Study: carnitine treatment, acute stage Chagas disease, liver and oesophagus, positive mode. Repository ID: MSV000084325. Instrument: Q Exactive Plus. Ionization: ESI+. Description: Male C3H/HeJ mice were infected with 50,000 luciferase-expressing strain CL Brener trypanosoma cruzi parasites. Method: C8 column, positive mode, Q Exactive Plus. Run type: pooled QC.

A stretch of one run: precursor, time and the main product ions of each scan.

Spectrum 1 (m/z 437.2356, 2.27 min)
(86.0970 3); (120.9577 2); (337.8313 2); (412.0191 2); (437.2351 100)

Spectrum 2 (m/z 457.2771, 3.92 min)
(50.9154 3); (57.0706 4); (85.1015 3); (89.0602 3); (134.0192 4)
(184.8892 6); (245.3004 4); (252.8765 5); (457.2776 100)

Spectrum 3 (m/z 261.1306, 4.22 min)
(57.0705 3); (58.0657 5); (67.0547 2); (69.0450 1); (70.0657 2)
(85.0764 2); (110.0715 2); (112.0872 2); (124.0870 2); (134.0707 2)
(135.0910 1); (136.0866 3); (149.0240 2); (150.1021 2); (151.0969 2)
(259.1138 2); (259.1703 3); (261.1300 100)

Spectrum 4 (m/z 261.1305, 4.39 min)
(55.0851 1); (57.0705 3); (58.0657 3); (59.0609 2); (59.9079 1)
(68.0500 2); (70.0654 2); (73.0291 1); (95.0604 2); (109.0761 2)
(124.0871 3); (134.0708 2); (136.0870 2); (149.0231 3); (202.0897 1)
(259.1129 2); (259.1692 2); (261.1302 100)

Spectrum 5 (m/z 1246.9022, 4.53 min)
(138.1619 1); (176.8594 1); (229.0033 1); (411.1114 1); (1246.8993 100)

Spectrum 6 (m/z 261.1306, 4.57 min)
(57.0705 2); (58.0658 2); (70.0659 1); (110.0712 3); (111.0917 1)
(112.0876 2); (136.0866 2); (138.1022 2); (142.0365 1); (151.0984 2)
(177.1145 1); (216.1227 1); (218.1393 1); (241.1530 2); (259.1495 1)
(259.1695 2); (261.1302 100)

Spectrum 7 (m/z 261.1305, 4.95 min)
(57.0704 2); (58.0658 3); (70.0657 2); (95.0603 3); (97.0765 2)
(109.0761 3); (110.0711 4); (111.0915 2); (112.0866 2); (136.0863 2)
(137.0809 2); (149.0234 2); (149.0815 2); (231.9233 2); (259.1692 2)
(261.1300 100)

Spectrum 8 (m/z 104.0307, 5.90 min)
(56.9655 100); (60.9583 4); (70.0131 10); (79.0183 39); (88.0235 26)

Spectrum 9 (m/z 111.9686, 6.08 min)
(72.9376 8); (77.9993 11); (87.0044 100); (88.0045 13); (89.0024 5)
(90.9481 4); (96.0095 12); (97.0098 8)

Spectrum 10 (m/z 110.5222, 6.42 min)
(77.9991 10); (86.0068 6); (87.0044 100); (88.0045 22); (89.0022 8)
(96.0096 12); (97.0098 13); (98.0075 6)
